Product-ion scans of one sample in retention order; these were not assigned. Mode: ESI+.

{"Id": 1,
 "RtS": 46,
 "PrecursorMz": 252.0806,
 "mass_to_charge": [236.9557, 235.9490, 234.9516, 219.0266, 217.9402, 216.9410, 201.0200, 198.9308, 192.0509, 183.0086, 176.0739, 174.9847, 166.9964, 164.9947, 162.0784, 148.0608, 143.0500, 137.0453, 136.0618, 127.0503, 122.0618, 119.0326, 84.9595],
 "abundance": [51, 173, 1000, 157, 75, 298, 175, 276, 79, 173, 47, 60, 55, 105, 222, 54, 54, 201, 730, 96, 50, 61, 91]}

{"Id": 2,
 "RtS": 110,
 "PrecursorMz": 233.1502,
 "mass_to_charge": [230.9318, 216.9407, 198.9299, 174.9889, 168.9254, 158.9262, 137.0611, 99.0435],
 "abundance": [240, 1000, 653, 201, 417, 146, 269, 170]}

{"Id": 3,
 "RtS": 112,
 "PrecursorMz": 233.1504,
 "mass_to_charge": [230.9321, 216.9404, 212.9198, 208.9243, 198.9294, 194.9468, 194.9101, 186.9340, 178.9227, 168.9248, 158.9274, 137.0592, 119.0511, 74.0621],
 "abundance": [321, 989, 120, 206, 1000, 203, 382, 280, 189, 220, 294, 260, 134, 164]}

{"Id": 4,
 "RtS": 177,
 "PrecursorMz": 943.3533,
 "mass_to_charge": [943.3498, 814.2957, 813.2935, 625.2190, 610.2097, 523.2219, 522.2179, 473.1509, 423.1423, 422.1421, 417.1010, 416.0958, 393.1570, 392.1566, 365.0853, 319.1386, 271.0769, 270.0734, 213.0141, 204.0868, 189.0758, 186.0764, 172.0685, 171.0657, 168.0654, 138.0549, 129.0546, 85.0295],
 "abundance": [149, 88, 202, 246, 117, 52, 209, 62, 100, 765, 50, 208, 114, 713, 117, 80, 84, 942, 108, 371, 621, 73, 91, 1000, 63, 51, 60, 53]}

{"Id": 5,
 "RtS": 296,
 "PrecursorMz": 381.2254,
 "mass_to_charge": [381.2271, 379.2552, 379.2018, 363.3071, 337.0809, 229.1946, 202.1247, 159.1194, 145.1017, 105.0706],
 "abundance": [1000, 70, 80, 56, 52, 51, 134, 83, 53, 53]}

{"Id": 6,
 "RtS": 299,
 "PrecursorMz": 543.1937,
 "mass_to_charge": [543.1929, 541.2821, 529.1884, 528.2056, 527.2004, 525.1797, 509.1881, 491.1819, 465.2555, 448.2505, 447.2417, 446.2296, 445.2214, 431.2416, 430.2405, 429.2311, 427.2050, 413.2238, 412.2258, 411.2225, 410.1944, 409.1836, 407.1761, 394.2143, 393.2101, 356.2657, 355.2624, 184.0759],
 "abundance": [95, 109, 51, 238, 1000, 99, 249, 112, 101, 94, 418, 75, 188, 66, 61, 362, 181, 55, 139, 328, 74, 207, 104, 51, 162, 72, 316, 58]}

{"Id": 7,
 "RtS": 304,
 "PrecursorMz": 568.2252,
 "mass_to_charge": [547.2100, 546.2134, 545.2090, 543.1925, 529.2013, 528.2026, 527.1987, 510.1911, 509.1882, 492.1779, 491.1778, 466.2536, 465.2519, 448.2445, 447.2414, 431.2379, 430.2343, 429.2320, 412.2249, 411.2203, 394.2148, 393.2103, 355.2645],
 "abundance": [38, 94, 359, 27, 96, 280, 1000, 69, 229, 27, 104, 27, 111, 110, 418, 23, 113, 405, 107, 396, 36, 138, 54]}

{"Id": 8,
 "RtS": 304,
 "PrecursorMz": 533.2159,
 "mass_to_charge": [533.2160, 531.3611, 531.1957, 530.3541, 436.2517, 435.2493, 418.2404, 417.2405, 416.2450, 415.2395, 414.2702, 413.2656, 399.2333, 397.2345, 356.2644, 355.2628, 160.9511, 144.9361, 142.9388],
 "abundance": [158, 34, 30, 30, 55, 140, 75, 327, 23, 110, 43, 117, 22, 22, 22, 83, 32, 61, 1000]}

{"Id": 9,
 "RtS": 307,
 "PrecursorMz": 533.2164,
 "mass_to_charge": [533.2174, 531.3443, 531.2924, 531.2026, 530.3452, 483.2635, 447.2426, 436.2505, 435.2481, 433.2393, 418.2397, 417.2388, 415.2404, 414.2715, 413.2680, 356.2679, 355.2630, 160.9489, 144.9351, 142.9386],
 "abundance": [165, 35, 34, 30, 56, 23, 22, 31, 144, 24, 65, 219, 79, 28, 130, 22, 63, 27, 42, 1000]}

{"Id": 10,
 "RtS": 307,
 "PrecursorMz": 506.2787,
 "mass_to_charge": [431.2771, 413.2658, 411.2478, 374.2778, 373.2740, 357.2687, 356.2670, 355.2637, 337.2544, 261.1879, 259.1698, 247.1698, 245.1527, 241.1957, 231.1775, 227.1794, 213.1645, 211.1494, 199.1483, 189.1645, 187.1467, 185.1325, 175.1498, 173.1334, 159.1168, 147.1177, 133.1019, 119.0842],
 "abundance": [39, 404, 68, 98, 325, 41, 267, 1000, 50, 47, 29, 44, 41, 28, 26, 33, 56, 24, 40, 26, 32, 27, 32, 26, 30, 35, 31, 25]}

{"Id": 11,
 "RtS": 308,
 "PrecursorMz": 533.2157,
 "mass_to_charge": [533.2161, 531.3631, 531.2008, 530.3475, 484.2680, 483.2639, 466.2509, 465.2497, 447.2398, 436.2537, 435.2513, 433.2284, 429.2345, 418.2429, 417.2362, 415.2420, 414.2669, 413.2714, 399.2224, 362.2356, 355.2617, 144.9347, 142.9391],
 "abundance": [158, 91, 28, 57, 43, 134, 33, 44, 41, 42, 109, 36, 24, 89, 199, 78, 40, 99, 21, 31, 63, 31, 1000]}

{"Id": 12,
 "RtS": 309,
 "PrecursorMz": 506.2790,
 "mass_to_charge": [504.2716, 429.2573, 413.2662, 411.2509, 374.2763, 373.2740, 371.2583, 357.2691, 356.2669, 355.2634, 337.2586, 319.2408, 313.2184, 261.1884, 247.1682, 245.1543, 241.1952, 213.1643, 201.1629, 199.1507, 187.1479, 175.1457, 173.1315, 159.1175, 157.1038, 133.0994, 119.0871, 107.0862],
 "abundance": [27, 28, 494, 93, 108, 345, 54, 36, 245, 1000, 30, 34, 26, 36, 40, 40, 33, 57, 28, 33, 44, 29, 36, 58, 29, 31, 34, 30]}

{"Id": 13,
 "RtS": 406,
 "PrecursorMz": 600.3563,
 "mass_to_charge": [596.3547, 595.3502, 579.3475, 578.3448, 577.3405, 576.3270, 575.3234, 575.2873, 560.3362, 559.3300],
 "abundance": [68, 211, 78, 294, 1000, 25, 45, 23, 42, 123]}

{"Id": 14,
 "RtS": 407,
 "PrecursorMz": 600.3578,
 "mass_to_charge": [597.3778, 596.3544, 595.3490, 579.3469, 578.3434, 577.3417, 577.2787, 575.2970, 560.3346, 559.3332, 481.2639],
 "abundance": [21, 114, 224, 58, 374, 1000, 41, 50, 62, 137, 24]}

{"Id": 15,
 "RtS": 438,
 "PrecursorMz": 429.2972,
 "mass_to_charge": [429.2986, 427.2755, 413.2322, 371.2958, 271.2061, 255.2172, 175.1482, 172.9945, 161.1316, 149.0981, 135.1188, 107.0843],
 "abundance": [1000, 35, 55, 41, 63, 37, 35, 35, 53, 76, 37, 38]}

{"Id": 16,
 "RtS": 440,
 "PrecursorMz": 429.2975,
 "mass_to_charge": [429.2979, 255.2146, 149.0972, 147.1196],
 "abundance": [1000, 57, 220, 54]}

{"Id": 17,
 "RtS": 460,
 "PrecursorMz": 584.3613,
 "mass_to_charge": [580.3564, 579.3605, 563.3511, 562.3499, 561.3457, 559.3003, 544.3350, 543.3328, 532.3149, 531.3027, 513.2858],
 "abundance": [66, 196, 63, 384, 1000, 33, 28, 144, 25, 43, 38]}

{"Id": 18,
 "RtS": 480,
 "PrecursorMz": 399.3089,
 "mass_to_charge": [399.3089, 369.2298, 338.2103, 337.2018, 175.0170],
 "abundance": [1000, 47, 57, 125, 50]}

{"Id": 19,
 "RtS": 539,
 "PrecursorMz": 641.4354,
 "mass_to_charge": [641.4371, 117.0890],
 "abundance": [1000, 82]}

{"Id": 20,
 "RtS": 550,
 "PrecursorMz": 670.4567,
 "mass_to_charge": [670.4575, 117.0916],
 "abundance": [1000, 42]}

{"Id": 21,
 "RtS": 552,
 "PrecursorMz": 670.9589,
 "mass_to_charge": [670.9577, 669.4428, 115.0742],
 "abundance": [1000, 171, 71]}

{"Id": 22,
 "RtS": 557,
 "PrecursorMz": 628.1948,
 "mass_to_charge": [429.0890, 373.0898, 372.1022, 371.1003, 360.0286, 359.0285, 358.0684, 357.0672, 356.0699, 355.0697, 341.0183, 301.0597, 300.0625, 299.0620, 297.0833, 287.0089, 286.0084, 285.0097, 282.0519, 281.0512, 266.9986, 226.0452, 225.0427, 224.0653, 223.0643, 167.0542, 149.0464, 73.0479],
 "abundance": [103, 68, 85, 249, 85, 206, 36, 177, 366, 1000, 78, 56, 89, 467, 90, 38, 86, 281, 39, 107, 91, 49, 233, 126, 646, 53, 57, 60]}

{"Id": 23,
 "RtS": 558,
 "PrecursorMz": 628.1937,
 "mass_to_charge": [429.0882, 373.0964, 372.0994, 371.1011, 361.0281, 360.0287, 359.0284, 357.0676, 356.0706, 355.0696, 341.0161, 301.0590, 300.0630, 299.0613, 297.0836, 287.0068, 286.0096, 285.0098, 282.0531, 281.0500, 266.9982, 225.0431, 224.0658, 223.0641, 167.0545, 149.0448, 91.0581, 73.0484],
 "abundance": [107, 54, 78, 223, 54, 68, 258, 171, 370, 1000, 96, 73, 119, 521, 102, 59, 108, 402, 49, 142, 123, 282, 118, 618, 80, 74, 55, 91]}

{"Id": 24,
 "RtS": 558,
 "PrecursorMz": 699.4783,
 "mass_to_charge": [699.4790, 679.4608, 563.3768, 505.3329, 447.2986, 389.2495, 355.0725, 313.1957, 311.2994, 233.1796, 186.1247, 175.1324, 117.0921],
 "abundance": [1000, 32, 23, 23, 37, 39, 27, 25, 19, 28, 25, 33, 39]}

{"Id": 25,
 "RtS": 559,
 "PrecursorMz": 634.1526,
 "mass_to_charge": [634.1520, 631.4424, 374.0966, 373.1003, 372.0981, 361.0302, 360.0328, 359.0693, 358.0668, 357.0679, 356.0694, 355.0640, 302.0606, 301.0628, 300.0649, 299.0584, 288.0075, 287.0069, 286.0057, 285.0126, 269.9979, 268.9977, 227.0421, 226.0433, 225.0545, 224.0652, 223.0638, 167.0550],
 "abundance": [1000, 220, 125, 169, 167, 141, 168, 289, 489, 698, 404, 279, 220, 236, 275, 249, 132, 263, 140, 151, 111, 114, 111, 177, 324, 401, 247, 155]}

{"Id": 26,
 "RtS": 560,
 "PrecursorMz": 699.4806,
 "mass_to_charge": [699.4778, 679.4582, 563.3826, 505.3355, 447.2929, 389.2600, 311.2921, 186.1234, 175.1331, 117.0895],
 "abundance": [1000, 27, 20, 35, 28, 32, 26, 42, 21, 36]}

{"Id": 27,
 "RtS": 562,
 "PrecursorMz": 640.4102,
 "mass_to_charge": [640.4087, 638.6159, 637.3939, 617.9070, 617.3968, 203.1281, 87.0456],
 "abundance": [1000, 25, 31, 47, 41, 39, 64]}

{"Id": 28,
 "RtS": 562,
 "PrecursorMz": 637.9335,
 "mass_to_charge": [636.1443, 635.1504, 617.9073, 617.4161, 283.2575, 203.1294, 88.0495, 87.0459],
 "abundance": [524, 803, 299, 432, 235, 320, 199, 1000]}

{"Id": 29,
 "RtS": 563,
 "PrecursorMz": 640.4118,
 "mass_to_charge": [640.4088, 618.4195, 617.9081, 617.4149, 283.2643, 203.1253, 87.0448],
 "abundance": [1000, 27, 58, 70, 28, 36, 112]}

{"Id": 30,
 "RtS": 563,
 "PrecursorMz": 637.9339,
 "mass_to_charge": [636.1450, 635.1500, 617.4153, 203.1308, 87.0460],
 "abundance": [183, 519, 220, 172, 1000]}

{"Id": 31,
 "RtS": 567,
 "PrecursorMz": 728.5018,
 "mass_to_charge": [728.4998, 725.4872, 725.1596, 679.4561, 487.3192, 447.2980, 313.1958, 233.1737, 175.1328, 117.0899],
 "abundance": [1000, 43, 18, 21, 19, 29, 17, 24, 57, 23]}

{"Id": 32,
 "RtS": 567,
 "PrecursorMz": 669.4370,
 "mass_to_charge": [669.4292, 666.4274, 647.4182, 646.4268, 284.8096, 145.0873, 87.0459],
 "abundance": [1000, 18, 22, 46, 19, 18, 114]}

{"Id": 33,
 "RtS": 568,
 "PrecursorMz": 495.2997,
 "mass_to_charge": [495.2989, 184.8899],
 "abundance": [1000, 25]}

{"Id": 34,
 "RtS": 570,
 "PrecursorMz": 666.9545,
 "mass_to_charge": [664.4379, 663.4476, 646.9306, 646.4371, 284.8171, 203.1268, 184.8895, 87.0453],
 "abundance": [252, 249, 347, 260, 182, 156, 168, 1000]}

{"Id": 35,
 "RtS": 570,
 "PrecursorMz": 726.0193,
 "mass_to_charge": [640.4186, 563.3696, 447.2955, 233.1761, 186.1243, 175.1305],
 "abundance": [768, 778, 879, 731, 824, 1000]}

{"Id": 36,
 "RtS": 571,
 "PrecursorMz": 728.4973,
 "mass_to_charge": [728.4996, 726.5333, 725.8364, 725.7911, 725.4618, 725.1438, 621.4148, 505.3323, 389.2517, 175.1389],
 "abundance": [1000, 25, 44, 28, 27, 53, 24, 28, 28, 25]}

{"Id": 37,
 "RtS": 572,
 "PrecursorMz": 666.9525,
 "mass_to_charge": [646.4215, 87.0433],
 "abundance": [652, 1000]}

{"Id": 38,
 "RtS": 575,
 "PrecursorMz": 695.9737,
 "mass_to_charge": [675.9457, 675.4602, 261.1713, 203.1289, 200.1218, 117.0925, 87.0461],
 "abundance": [308, 392, 255, 667, 258, 233, 1000]}

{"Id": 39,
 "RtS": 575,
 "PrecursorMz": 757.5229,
 "mass_to_charge": [757.5196, 755.1860, 754.8648, 737.5078, 563.3775, 505.3357, 389.2501, 233.1742, 186.1255, 175.1338, 157.1024, 117.0912],
 "abundance": [1000, 44, 24, 21, 24, 32, 19, 22, 22, 47, 21, 65]}

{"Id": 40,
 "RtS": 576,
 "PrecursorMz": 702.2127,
 "mass_to_charge": [700.4528, 699.9549, 699.4553, 698.9526, 698.4529, 445.1183, 431.0843, 430.0890, 429.0840, 373.0977, 372.1025, 371.1029, 360.0277, 359.0287, 357.0620, 356.0699, 355.0703, 341.0192, 300.0585, 299.0604, 297.0823, 286.0104, 285.0092, 281.0522, 225.0446, 224.0622, 223.0638, 149.0440],
 "abundance": [82, 214, 457, 1000, 299, 58, 50, 64, 107, 54, 64, 163, 66, 188, 107, 201, 544, 49, 52, 218, 83, 49, 135, 60, 74, 87, 198, 75]}

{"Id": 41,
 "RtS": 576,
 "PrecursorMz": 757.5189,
 "mass_to_charge": [757.5200, 755.5142, 755.1799, 754.8591, 737.5039, 680.4637, 679.4727, 621.3998, 563.3752, 505.3393, 503.3193, 447.2903, 389.2448, 186.1248, 175.1326, 157.1026, 117.0914],
 "abundance": [1000, 27, 33, 12, 16, 15, 18, 13, 32, 22, 12, 25, 28, 28, 38, 23, 42]}

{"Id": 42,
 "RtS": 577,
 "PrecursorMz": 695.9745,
 "mass_to_charge": [675.4554, 525.3516, 203.1312, 190.9035, 87.0446],
 "abundance": [300, 288, 339, 293, 1000]}

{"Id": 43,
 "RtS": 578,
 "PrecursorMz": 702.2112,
 "mass_to_charge": [700.4523, 699.9520, 699.4550, 698.9523, 698.4507, 675.9453, 430.0909, 429.0917, 373.1046, 372.1077, 371.1013, 360.0202, 359.0270, 357.0655, 356.0680, 355.0699, 342.0201, 300.0628, 299.0629, 297.0846, 286.0073, 285.0092, 281.0524, 225.0455, 224.0646, 223.0620, 149.0450, 73.0491],
 "abundance": [55, 200, 570, 1000, 355, 61, 53, 126, 64, 49, 150, 48, 122, 109, 152, 430, 46, 100, 218, 83, 60, 170, 125, 85, 72, 241, 48, 79]}

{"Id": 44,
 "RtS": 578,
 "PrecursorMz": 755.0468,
 "mass_to_charge": [751.4896, 679.4623, 621.4235, 563.3770, 505.3304, 447.2977, 390.2581, 331.2095, 175.1333, 157.1215, 117.0923],
 "abundance": [328, 299, 444, 668, 381, 492, 325, 425, 478, 284, 1000]}

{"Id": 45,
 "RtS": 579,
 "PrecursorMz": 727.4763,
 "mass_to_charge": [727.4730, 725.8243, 725.4917, 725.1479, 724.8163, 704.4713, 203.1253, 87.0452],
 "abundance": [1000, 143, 141, 145, 69, 62, 44, 135]}

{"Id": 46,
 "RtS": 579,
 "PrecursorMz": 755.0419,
 "mass_to_charge": [621.4135, 563.3786, 505.3347, 447.2946, 389.2486, 186.1260, 175.1328, 157.1031, 117.0895, 115.0770],
 "abundance": [892, 494, 711, 711, 916, 1000, 802, 530, 946, 627]}

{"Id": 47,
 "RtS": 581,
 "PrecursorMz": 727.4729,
 "mass_to_charge": [727.4730, 725.8282, 725.4895, 725.1516, 724.8136, 707.4603, 705.9860, 705.4883, 704.9678, 704.4681, 261.1687, 229.1412, 203.1217, 200.1236, 175.1361, 145.0859, 87.0454, 81.0326],
 "abundance": [1000, 81, 114, 52, 95, 12, 14, 22, 19, 34, 20, 12, 23, 22, 20, 15, 71, 14]}

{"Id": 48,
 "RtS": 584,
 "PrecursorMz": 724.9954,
 "mass_to_charge": [705.4632, 704.9764, 704.4813, 417.2495, 319.2144, 313.2031, 203.1273, 200.1211, 99.0824, 87.0446],
 "abundance": [288, 343, 745, 306, 314, 336, 775, 531, 454, 1000]}

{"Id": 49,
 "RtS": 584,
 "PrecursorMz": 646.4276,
 "mass_to_charge": [646.4277, 623.4312, 157.1244],
 "abundance": [1000, 93, 64]}

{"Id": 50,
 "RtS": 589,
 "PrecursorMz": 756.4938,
 "mass_to_charge": [756.4949, 754.8545, 734.5007, 733.9929, 733.4887, 707.4478, 229.1409, 203.1295, 87.0453],
 "abundance": [1000, 18, 22, 25, 48, 15, 15, 33, 122]}

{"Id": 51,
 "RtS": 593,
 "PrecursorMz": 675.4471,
 "mass_to_charge": [675.4511, 157.1234],
 "abundance": [1000, 75]}

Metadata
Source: Mus musculus
Mass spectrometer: maXis
Study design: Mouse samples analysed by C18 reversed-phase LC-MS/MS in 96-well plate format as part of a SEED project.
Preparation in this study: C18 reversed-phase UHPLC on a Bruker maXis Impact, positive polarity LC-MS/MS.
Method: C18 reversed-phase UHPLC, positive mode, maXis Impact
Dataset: SEED - select analysis files
